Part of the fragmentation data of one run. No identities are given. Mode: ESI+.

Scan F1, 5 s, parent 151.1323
135.1040	100%
151.1315	22%
134.0967	22%
136.1085	12%
120.0798	12%
137.1120	5%
103.0527	4%
94.0753	4%
132.0028	3%
106.0644	3%
91.0535	3%
136.1303	3%
105.0584	3%
121.0852	2%

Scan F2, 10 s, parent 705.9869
644.0056	100%
705.9832	23%
482.5629	18%
582.0184	17%
645.0081	17%
215.8994	16%
314.0385	13%
602.0204	13%
300.8143	12%
344.1220	12%
494.8683	11%
622.0311	11%
286.0103	11%
424.8473	11%

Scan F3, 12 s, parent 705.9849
644.0067	100%
645.0108	23%
646.0211	19%
623.0314	19%
444.9877	14%
535.6074	14%
608.8463	14%
602.0075	14%
593.3984	13%
498.9897	13%
528.4189	13%
690.1346	12%
400.0020	12%
648.0254	12%

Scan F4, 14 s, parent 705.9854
644.0046	100%
705.9832	34%
645.0105	27%
412.4362	17%
612.6926	17%
479.0714	15%
578.8288	15%
538.0236	14%
456.8117	13%
261.1153	13%
308.0646	12%
290.0159	12%
551.2275	11%
646.0149	11%

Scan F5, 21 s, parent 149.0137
135.1035	100%
134.0961	32%
136.1079	8%
120.0800	5%
108.0872	4%
100.1141	4%
133.0282	4%
91.0516	4%
139.0130	4%
147.0934	4%
132.0056	3%
99.9648	3%
113.0057	3%
106.0664	3%

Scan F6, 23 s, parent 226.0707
113.0327	100%
226.0711	18%
128.9426	14%
207.9872	13%
195.0746	13%
210.1281	12%
169.1071	12%
211.1159	11%
222.0336	11%
121.0676	11%
163.9416	11%
170.0104	11%
115.9637	11%
167.0522	11%

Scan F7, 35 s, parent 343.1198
189.0432	100%
207.0522	46%
114.9724	19%
190.0485	16%
163.0729	14%
208.0546	13%
341.0463	11%
155.9857	10%
215.0347	10%
218.0394	9%
126.0381	9%
187.0262	9%
302.0063	9%
201.0007	9%

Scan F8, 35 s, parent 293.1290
189.0423	100%
207.0539	76%
114.9683	16%
208.0622	11%
293.1264	11%
155.0802	9%
179.0594	9%
115.0065	8%
255.0041	8%
125.0285	8%
273.0206	8%
190.0431	8%
143.0371	7%
242.2074	7%

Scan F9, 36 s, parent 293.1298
189.0434	100%
207.0546	80%
143.0377	13%
114.9703	11%
161.0441	9%
218.0247	6%
171.0316	6%
230.0220	5%
225.0649	5%
125.0289	4%
187.1133	4%
203.0373	4%
164.0995	4%
121.0632	4%

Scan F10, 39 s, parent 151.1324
135.1040	100%
151.1317	35%
134.0963	32%
120.0824	27%
136.1069	19%
121.0848	13%
97.0867	9%
146.0334	6%
123.0994	6%
132.0011	6%
125.0458	6%
111.0111	5%
91.0554	5%
110.0007	4%

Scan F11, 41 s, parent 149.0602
135.1039	100%
134.0971	61%
136.1095	20%
120.0794	17%
106.0603	9%
107.0838	7%
128.9843	7%
110.9776	7%
106.0029	7%
122.0683	6%
103.0508	6%
104.0084	6%
146.0286	6%
125.0436	6%

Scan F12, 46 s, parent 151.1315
135.1028	100%
151.1320	36%
134.0952	35%
136.1063	20%
120.0781	18%
132.0035	13%
122.0946	13%
128.0254	12%
98.9605	9%
108.0163	9%
108.0349	8%
135.0226	8%
107.0834	7%
137.0863	7%

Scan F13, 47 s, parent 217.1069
217.1045	100%
174.9929	15%
188.1246	12%
134.9555	12%
156.1025	12%
131.0011	12%
159.0956	11%
146.0718	11%
190.8560	11%
96.9416	11%
139.0788	10%
187.0589	10%
155.0327	10%
141.1353	10%

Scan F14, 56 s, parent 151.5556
135.1039	100%
134.0958	50%
120.0795	10%
109.0696	8%
135.1637	8%
116.0384	8%
136.1090	8%
91.0573	7%
106.0602	7%
136.0907	7%
137.0606	6%
133.0067	6%
150.0116	6%
108.0783	6%

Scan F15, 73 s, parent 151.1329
135.1036	100%
134.0953	45%
151.1298	33%
136.1066	15%
122.0967	10%
91.0553	9%
120.0791	8%
136.0768	8%
112.0051	8%
128.9887	8%
132.9630	8%
112.9592	7%
118.9658	7%
132.0513	6%

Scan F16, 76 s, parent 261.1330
261.1314	100%
223.1054	18%
172.0614	15%
200.0988	15%
227.1365	15%
234.9317	15%
258.0085	14%
197.9678	14%
110.9839	14%
137.0583	14%
144.9459	13%
131.9782	13%
148.0508	12%
96.9416	12%

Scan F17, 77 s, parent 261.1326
261.1290	100%
197.0895	11%
219.1104	10%
237.0626	9%
177.0095	8%
230.9919	8%
237.1116	8%
170.0182	7%
190.0403	7%
128.9883	6%
130.9969	6%
234.1087	6%
136.0769	6%
173.9933	6%

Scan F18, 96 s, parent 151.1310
135.1026	100%
151.1313	31%
134.0963	31%
136.1085	31%
121.0370	12%
107.0237	12%
120.0809	10%
132.0056	10%
118.0689	9%
105.0563	9%
110.0027	8%
114.0257	8%
104.0023	7%
124.0087	6%

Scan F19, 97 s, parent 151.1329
135.1030	100%
134.0953	69%
151.1308	61%
120.0814	41%
136.1064	40%
99.0160	23%
118.0689	19%
106.0090	17%
122.0968	17%
108.0825	16%
149.0575	16%
110.9755	16%
119.0744	16%
117.0585	14%

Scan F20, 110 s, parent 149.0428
135.1050	100%
134.0973	41%
132.0039	16%
119.0136	8%
136.1069	8%
121.0829	8%
130.0112	8%
146.0886	7%
108.0908	6%
110.9797	5%
88.0142	4%

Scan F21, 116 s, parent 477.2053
283.1035	100%
317.1000	49%
299.0905	40%
281.0822	33%
284.1086	28%
271.0965	21%
289.1059	21%
253.0887	18%
300.0948	15%
235.0777	12%
219.1037	10%
197.1375	10%
267.0987	10%
343.1962	10%

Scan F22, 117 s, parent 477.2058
283.1048	100%
299.0889	42%
317.1024	25%
281.0805	21%
284.1077	10%
318.1107	9%
253.0862	8%
300.0932	7%
271.0977	6%
280.0938	5%
235.0754	5%
467.2223	4%
219.1076	4%
414.1275	4%

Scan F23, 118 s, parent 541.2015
283.1047	100%
345.0752	25%
335.0905	19%
317.0815	17%
363.0879	15%
284.1086	11%
299.0682	11%
364.0868	8%
318.0803	4%
346.1581	4%
346.0840	4%
257.0982	3%
336.0980	3%
512.1997	3%

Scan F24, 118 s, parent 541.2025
283.1046	100%
345.0735	23%
363.0860	20%
335.0903	19%
284.1071	15%
317.0804	13%
299.0689	13%
346.0754	8%
318.0839	5%
336.0959	4%
300.0761	4%
364.0836	3%
346.1583	3%
365.0858	3%

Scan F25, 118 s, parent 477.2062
283.1045	100%
299.0898	16%
317.1026	15%
281.0792	11%
271.0966	10%
284.1072	9%
289.1082	9%
253.0832	8%
280.0973	6%
318.1057	5%
461.2189	5%
300.0981	4%
235.0725	4%
282.0849	4%

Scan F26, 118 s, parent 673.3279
299.0906	100%
477.2003	70%
495.2114	64%
317.1013	64%
281.0812	50%
478.2038	20%
300.0946	16%
496.2151	14%
410.1576	13%
318.1049	13%
235.0737	13%
280.0941	11%
253.0865	8%
498.2122	7%

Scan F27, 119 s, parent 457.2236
261.1231	100%
197.1286	40%
262.1266	17%
136.0756	16%
457.2206	9%
198.1319	9%
455.2227	7%
155.0804	7%
169.1340	6%
233.1278	5%
107.0495	4%
154.0736	4%
263.1291	3%
137.0799	3%

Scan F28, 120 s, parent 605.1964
280.0972	100%
317.0815	56%
363.0817	56%
335.0886	44%
345.0750	40%
410.1491	39%
299.0703	32%
318.0836	19%
410.6546	19%
378.1555	18%
364.0857	16%
281.1033	15%
253.9970	14%
411.1964	13%

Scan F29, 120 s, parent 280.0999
280.0976	100%
183.0844	44%
261.1248	34%
219.1080	29%
239.0831	27%
146.0574	26%
234.1188	24%
204.9788	24%
236.0800	24%
107.0463	23%
147.0597	22%
136.0722	21%
165.0314	21%
191.0540	20%

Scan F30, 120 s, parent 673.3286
299.0886	100%
495.2107	66%
477.2006	65%
317.1029	48%
478.2041	47%
280.0977	40%
281.0831	36%
496.2165	23%
300.0921	20%
253.0827	16%
318.0986	14%
282.0828	13%
261.1191	12%
410.1516	12%

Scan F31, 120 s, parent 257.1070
197.1275	100%
219.1095	61%
234.1116	48%
198.1302	20%
237.1173	20%
155.0797	19%
195.1108	18%
98.0578	17%
138.0246	17%
243.1178	17%
253.0829	12%
96.0463	12%
226.1029	12%
126.0247	12%

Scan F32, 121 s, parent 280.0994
280.0979	100%
229.0951	34%
107.0514	30%
219.1099	28%
128.0615	19%
249.1238	18%
118.0700	18%
136.0757	17%
105.0747	15%
163.0098	15%
235.1178	15%
220.1125	15%
168.0466	14%
227.0256	14%

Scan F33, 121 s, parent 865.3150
363.0834	100%
605.1912	77%
345.0735	56%
559.1839	35%
606.1926	35%
335.0915	30%
560.1871	26%
346.0766	24%
364.0866	24%
317.0778	22%
318.0815	17%
299.0703	10%
300.0675	9%
624.2114	9%

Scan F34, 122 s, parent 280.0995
280.0971	100%
229.0944	45%
136.0752	33%
261.1245	25%
211.0318	18%
154.0710	16%
167.0393	14%
199.0404	13%
183.0326	11%
107.0490	11%
133.0871	11%
175.0081	11%
146.0654	11%
164.9777	10%

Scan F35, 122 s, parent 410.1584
280.0958	100%
299.0685	24%
281.1073	17%
107.0501	15%
261.1249	14%
317.0804	14%
335.0909	8%
336.0941	8%
203.0798	6%
280.3279	6%
282.1027	6%
158.0355	6%
341.0757	6%
353.0993	6%

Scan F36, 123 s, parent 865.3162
345.0738	100%
363.0855	66%
605.1898	65%
606.1898	37%
335.0898	29%
346.0786	23%
364.0894	21%
317.0760	19%
559.1829	18%
299.0701	17%
607.1953	16%
336.0876	11%
343.0517	10%
365.0955	10%

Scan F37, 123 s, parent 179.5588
177.0534	100%
168.0481	80%
159.0417	38%
150.0372	36%
128.0435	34%
107.0486	26%
136.0499	25%
137.0499	21%
146.0576	19%
130.9877	18%
157.0649	17%
132.0044	16%
123.1016	15%
169.0597	14%

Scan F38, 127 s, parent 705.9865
644.0120	100%
645.0134	44%
705.9774	38%
577.5700	18%
520.0891	17%
389.9519	15%
529.1418	14%
550.5360	14%
553.9969	14%
258.9746	13%
420.1020	13%
617.5789	13%
310.0482	13%
370.0095	13%

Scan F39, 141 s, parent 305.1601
305.1589	100%
135.1197	13%
121.0128	13%
148.0048	13%
247.1007	12%
303.1209	11%
303.1938	11%
217.0384	11%
156.8892	11%
154.0974	10%
184.9445	10%
302.6811	9%
226.0445	9%
167.9975	9%

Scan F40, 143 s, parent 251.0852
251.0821	100%
249.1243	16%
217.0853	12%
157.0188	12%
136.9488	10%
203.1194	10%
120.0820	10%
191.0814	9%
128.9864	9%
140.9957	9%
164.1046	9%
187.9199	9%
119.0483	9%
119.0809	9%

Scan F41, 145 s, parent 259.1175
259.1160	100%
257.2463	16%
139.0599	12%
206.1542	11%
139.0857	11%
98.9763	11%
218.9600	11%
250.0564	11%
153.0235	11%
136.0791	11%
155.0796	11%
220.0539	10%
163.1448	10%
189.0100	10%

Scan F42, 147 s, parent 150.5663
135.1042	100%
134.0967	41%
132.0041	13%
122.0945	10%
93.0756	10%
111.9672	9%
120.0850	9%
136.1058	9%
95.0754	9%
104.0083	8%
137.1071	8%
105.0685	8%

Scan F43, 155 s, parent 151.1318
135.1043	100%
134.0955	78%
120.0825	26%
151.1312	23%
132.0041	16%
136.1071	10%
137.1096	10%
121.0852	9%
149.0381	8%
114.9477	8%
93.0699	7%
107.0814	5%
129.0181	5%
93.0834	5%

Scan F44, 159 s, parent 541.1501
495.1400	100%
303.0681	89%
285.0565	74%
267.0477	67%
331.0623	40%
313.0510	26%
496.1387	24%
310.1102	22%
237.0553	22%
333.0601	22%
497.1371	17%
273.0729	16%
268.0490	15%
219.0426	13%

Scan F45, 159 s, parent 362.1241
181.0967	100%
257.0767	83%
267.0466	29%
237.0531	26%
303.0674	24%
219.0411	17%
248.0732	14%
229.0985	13%
273.0763	11%
285.0562	11%
153.1018	11%
200.0638	11%
182.1022	8%
230.0990	8%

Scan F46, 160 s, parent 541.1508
495.1395	100%
303.0673	59%
285.0558	42%
331.0654	37%
313.0522	35%
267.0461	30%
497.1395	24%
187.2196	24%
496.1440	24%
268.0574	20%
273.0749	16%
332.0675	15%
205.0301	13%
255.0668	13%

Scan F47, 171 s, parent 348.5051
223.0252	100%
300.0796	94%
253.9202	86%
291.1083	80%
181.0543	75%
232.9895	74%
310.0625	71%
264.0759	69%
205.9601	67%
346.1667	67%
204.1960	66%
155.0872	64%
279.0724	60%
301.1044	60%

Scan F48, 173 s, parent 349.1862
303.0657	100%
273.0576	95%
275.0697	89%
294.0870	76%
292.9891	67%
293.0811	67%
188.9445	63%
283.1064	63%
202.9778	58%
299.0909	57%
161.0091	56%
276.0816	56%
329.0004	56%
320.9820	55%

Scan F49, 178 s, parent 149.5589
135.1040	100%
120.0788	19%
134.0949	14%
132.0052	11%
115.0203	10%
118.0646	10%
94.9474	10%
137.1073	10%
136.1083	9%
131.0037	9%
93.0680	9%
104.0064	9%
111.0090	8%
134.9440	8%

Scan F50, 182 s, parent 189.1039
168.0492	100%
177.0546	50%
159.0429	43%
150.0400	24%
91.0554	11%
166.0146	11%
137.0485	10%
180.0808	10%
144.0464	10%
184.0713	10%
168.1059	9%
128.0533	9%
128.0466	8%
144.9603	8%

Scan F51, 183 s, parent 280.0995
280.0966	100%
265.0966	37%
136.0722	24%
237.1046	21%
195.0902	19%
175.1476	18%
263.1375	18%
231.0675	17%
258.0819	17%
149.0234	17%
86.0000	16%
245.0403	16%
145.0417	16%
223.0311	15%

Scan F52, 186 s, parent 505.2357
313.1057	100%
331.1168	67%
505.2293	46%
295.0961	46%
285.1107	28%
267.0997	28%
303.1212	27%
332.1170	15%
249.0900	14%
296.1014	8%
495.2477	8%
297.1372	8%
299.1341	8%
349.1241	6%

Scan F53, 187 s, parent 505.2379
313.1054	100%
331.1171	100%
295.0944	66%
285.1101	53%
505.2319	43%
303.1240	39%
267.0999	29%
249.0908	19%
296.0968	18%
332.1207	17%
314.1097	16%
268.1030	14%
315.1153	10%
503.2249	9%

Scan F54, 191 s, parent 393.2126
393.2092	100%
105.0706	17%
329.0738	13%
267.0836	10%
178.9529	10%
297.9803	10%
125.0680	10%
320.9890	9%
248.9782	9%
269.9391	9%
349.1836	9%
167.0290	8%
307.1501	8%
309.9923	8%

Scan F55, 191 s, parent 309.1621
121.0644	100%
189.1040	76%
93.0748	71%
191.0879	65%
258.0180	63%
200.1494	61%
265.1215	61%
191.9022	59%
139.1562	57%
251.9136	57%
219.1133	49%
290.1792	49%
248.1812	47%
253.0203	46%

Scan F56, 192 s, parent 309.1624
309.1593	100%
121.0654	78%
189.1018	18%
103.0538	17%
122.0704	9%
275.0937	9%
190.1028	8%
268.1372	6%
278.9493	6%
113.0184	5%
241.0874	5%
149.0089	5%
123.0729	5%
174.9554	5%

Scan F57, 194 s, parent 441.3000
233.1254	100%
234.1297	14%
251.1358	13%
231.1069	3%
188.9166	2%
235.1299	2%
252.1537	2%
228.8945	2%
329.0257	2%
387.0572	2%

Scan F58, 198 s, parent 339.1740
339.1701	100%
121.0639	59%
99.0516	20%
201.1031	19%
337.2706	17%
219.1104	15%
337.1033	14%
161.1000	12%
256.9992	12%
315.1385	12%
193.0646	11%
152.0488	11%
265.9062	11%
298.9773	11%

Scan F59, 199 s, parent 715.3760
505.2323	100%
313.1066	98%
331.1171	84%
523.2417	58%
295.0964	58%
506.2358	27%
524.2437	22%
314.1084	17%
332.1183	11%
296.0996	10%
285.1127	8%
249.0900	7%
507.2356	6%
303.1207	6%

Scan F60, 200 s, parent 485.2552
485.2506	100%
483.2547	62%
293.1246	22%
211.1429	17%
247.1165	13%
465.2404	11%
275.1184	10%
291.1259	10%
162.0301	9%
190.0575	7%
273.1170	7%
233.1250	7%
466.2517	6%
297.1296	6%

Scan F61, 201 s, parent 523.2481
329.0805	100%
493.2065	77%
313.1029	73%
505.2266	56%
331.1162	49%
311.0705	47%
285.0866	45%
305.0791	44%
523.2407	43%
285.1129	41%
287.0699	41%
249.0927	40%
295.0954	38%
494.2115	29%

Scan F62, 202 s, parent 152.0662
150.1278	100%
135.1033	86%
134.0947	27%
125.0680	11%
128.0187	11%
136.0792	11%
109.9756	11%
149.1158	11%
125.9644	11%
136.1072	10%
120.0821	10%
135.0041	10%
149.9408	9%
132.0045	8%

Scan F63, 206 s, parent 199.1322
199.1293	100%
197.1295	22%
176.9789	20%
169.1304	16%
158.9727	14%
152.0980	13%
144.0513	13%
124.0087	12%
140.9506	12%
124.1107	12%
152.0243	12%
100.9983	11%
130.0621	11%
112.9550	11%

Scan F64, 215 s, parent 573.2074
329.0821	100%
319.0944	79%
301.0848	76%
347.0907	50%
283.0737	32%
527.1927	16%
573.2007	14%
284.0764	14%
327.2314	14%
246.0883	12%
239.0401	11%
267.1139	11%
329.0004	11%
239.8685	11%

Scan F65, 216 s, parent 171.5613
160.0516	100%
169.0569	35%
151.0452	30%
132.0032	21%
153.0566	18%
121.0392	14%
168.0363	14%
119.0397	13%
154.0134	12%
129.0701	12%
108.9553	11%
137.1283	11%
132.9907	11%
95.0153	11%

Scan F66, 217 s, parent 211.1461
211.1468	100%
209.1254	17%
125.9845	12%
138.1275	11%
180.0382	10%
126.0471	9%
162.9722	9%
183.0468	9%
192.9619	9%
150.0578	9%
201.2209	9%
183.1491	9%
154.0714	9%
186.9637	9%

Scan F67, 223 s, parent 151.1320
135.1034	100%
134.0957	33%
151.1287	24%
136.1067	11%
132.0034	10%
94.0672	7%
103.0507	6%
120.0254	6%
105.0727	6%
138.0457	6%
128.0165	5%
132.0720	5%
134.9464	5%
120.0809	5%

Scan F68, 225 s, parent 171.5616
160.0519	100%
169.0568	26%
138.0563	25%
142.0393	20%
151.0466	19%
150.0290	12%
150.0603	12%
102.0511	12%
153.0444	11%
141.0337	11%
125.0147	11%
159.0340	11%
161.0496	11%
153.0863	10%

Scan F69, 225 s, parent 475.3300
475.3256	100%
267.1103	28%
439.1135	11%
342.1280	10%
473.0972	9%
452.5504	9%
268.1165	8%
150.0360	8%
390.1254	8%
264.0923	8%
245.1237	8%
329.0837	8%
451.0583	8%
302.0758	8%

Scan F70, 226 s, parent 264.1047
264.1024	100%
245.1265	8%
160.0511	6%
199.0628	5%
169.0572	4%
217.1314	4%
154.0744	4%
138.0582	3%
153.0644	3%
120.0815	3%
172.1121	2%
151.0452	2%
190.0578	2%
199.1232	2%

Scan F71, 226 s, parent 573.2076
329.0798	100%
301.0864	72%
347.0919	70%
283.0757	62%
319.0958	57%
527.1937	23%
302.0890	20%
320.1024	13%
528.1974	12%
330.0859	12%
284.0788	10%
348.0948	9%
349.1054	6%
331.0819	6%

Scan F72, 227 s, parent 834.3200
364.0823	100%
590.1902	79%
345.0528	74%
317.0584	65%
346.0689	55%
543.1674	34%
299.0460	34%
591.1947	34%
301.0826	29%
319.0970	26%
283.0723	23%
348.0730	19%
589.1724	18%
544.1647	15%

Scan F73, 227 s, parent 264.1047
264.1013	100%
245.1248	5%
138.0575	4%
160.0515	4%
199.0637	4%
169.0621	4%
159.0104	4%
129.0499	3%
199.1228	3%
217.1346	3%
109.9882	3%
154.0726	2%
201.1374	2%
205.0816	2%

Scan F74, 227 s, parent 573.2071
329.0806	100%
283.0749	100%
301.0861	94%
347.0913	91%
319.0952	60%
527.1964	22%
320.1030	20%
348.0962	19%
284.0753	18%
330.0823	17%
302.0836	16%
301.1910	12%
330.2401	11%
313.1056	10%

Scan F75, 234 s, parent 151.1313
135.1039	100%
151.1310	25%
134.0965	22%
136.1072	15%
120.0812	10%
122.0946	6%
137.1132	6%
132.0013	5%
145.0443	5%
91.0555	5%

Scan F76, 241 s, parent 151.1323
135.1040	100%
134.0960	76%
151.1290	29%
136.1058	23%
120.0792	13%
137.1074	11%
96.0113	10%
112.0095	10%
132.0858	8%
148.1140	8%
140.9558	7%
117.0570	7%
139.0695	6%
110.9745	6%

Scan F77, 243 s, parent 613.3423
613.3398	100%
306.1170	7%
519.0423	7%
237.1120	7%
331.1559	6%
401.1579	6%
301.0116	6%
243.8801	6%
150.9345	6%
307.1332	6%
489.0690	6%
611.3378	6%
178.9719	6%
220.9440	5%

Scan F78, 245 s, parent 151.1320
135.1037	100%
134.0954	25%
151.1308	22%
106.0666	12%
120.0830	9%
103.0569	7%
136.1066	7%
107.0466	6%
128.9845	6%
111.0134	5%
127.9784	5%
110.9736	5%
132.0051	5%
111.9696	4%

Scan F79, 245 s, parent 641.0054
640.9976	100%
206.9957	50%
634.8264	46%
602.9399	43%
520.9758	41%
240.0786	41%
321.1388	39%
362.0301	38%
283.1605	36%
459.4794	36%
222.1141	35%
407.9630	35%
346.1489	34%
392.9809	33%

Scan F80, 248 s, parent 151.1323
135.1051	100%
134.0964	47%
136.1069	18%
120.0828	16%
133.0895	10%
105.0585	8%
118.0669	8%
122.0903	8%
135.0621	8%
117.0548	8%
130.0648	8%
110.9882	8%
93.0681	7%
132.0012	7%

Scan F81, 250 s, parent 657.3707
657.3647	100%
351.4151	10%
221.9211	8%
535.8890	8%
476.9924	7%
321.1284	7%
371.1939	7%
391.8884	6%
411.4308	6%
443.0341	6%
468.3949	6%
558.8613	6%
622.0440	6%
353.9753	6%

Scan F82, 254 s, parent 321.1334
321.1287	100%
203.1169	63%
121.0642	36%
218.2134	29%
288.2060	26%
121.0371	23%
185.1066	23%
159.0004	23%
286.1689	21%
302.9725	21%
233.0688	21%
205.1586	20%
213.9682	20%
281.1346	20%

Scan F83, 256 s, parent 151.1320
135.1041	100%
134.0967	79%
120.0811	19%
151.1298	17%
136.1075	16%
132.0035	16%
110.0426	11%
130.1102	10%
105.0656	9%
132.0195	8%
110.0113	7%
117.9502	7%
107.0753	7%
86.0944	7%

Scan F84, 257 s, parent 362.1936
362.1913	100%
360.2433	18%
272.0182	14%
228.9400	14%
360.1823	14%
175.0768	13%
271.9903	13%
330.9350	13%
166.0918	12%
183.1116	12%
247.1418	12%
359.6900	11%
229.0454	11%
197.0842	10%

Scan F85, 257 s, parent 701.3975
701.3883	100%
644.0090	57%
301.9757	19%
508.4823	17%
337.1219	14%
459.0953	14%
202.9355	13%
539.5351	13%
553.0476	13%
430.9160	13%
365.1454	13%
520.9846	13%
410.9670	12%
524.2604	12%

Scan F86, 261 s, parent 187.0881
187.0861	100%
121.0437	12%
132.0926	11%
144.9820	11%
120.0582	11%
152.0489	11%
134.1108	10%
100.9914	10%
119.0376	10%
159.0949	10%
172.0573	10%
120.0429	10%
126.9671	10%
133.0436	9%

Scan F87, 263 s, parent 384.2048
384.2059	100%
361.0269	28%
188.1028	13%
248.8969	13%
300.1557	13%
123.1150	12%
264.1538	11%
368.2321	11%
312.0213	10%
331.2172	10%
109.1009	10%
376.1721	10%
285.1160	10%
210.1196	10%

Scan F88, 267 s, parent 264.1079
246.0947	100%
264.1093	31%
262.1649	26%
193.0454	17%
130.0760	16%
175.0477	16%
211.0958	15%
175.9916	14%
215.0731	14%
217.0914	13%
199.0502	13%
229.0995	13%
170.0936	12%
248.1720	12%

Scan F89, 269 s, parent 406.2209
406.2174	100%
366.0128	12%
221.1273	11%
194.9859	11%
348.1137	11%
403.7129	11%
204.1336	10%
315.0342	10%
257.9831	10%
312.0353	10%
327.1731	9%
269.9786	9%
95.0853	9%
398.1061	9%

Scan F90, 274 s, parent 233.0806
233.0794	100%
186.1862	19%
215.1254	14%
205.1357	14%
128.9866	14%
189.0377	14%
206.0774	13%
195.1360	13%
161.0698	13%
133.0711	12%
214.0963	12%
183.9149	12%
214.1777	12%
187.1865	12%

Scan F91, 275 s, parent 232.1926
232.1908	100%
186.1853	28%
187.1882	17%
101.9466	14%
203.1226	14%
230.2064	14%
121.0612	14%
189.1088	13%
128.9550	13%
161.0118	13%
208.9270	13%
215.1926	13%
180.9849	13%
195.9821	13%

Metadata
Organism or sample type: Veillonella oral taxon 158
Instrument: maXis
Preparation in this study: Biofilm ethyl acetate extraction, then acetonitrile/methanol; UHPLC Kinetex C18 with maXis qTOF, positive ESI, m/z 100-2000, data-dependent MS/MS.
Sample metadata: material: biofilm extract
Project: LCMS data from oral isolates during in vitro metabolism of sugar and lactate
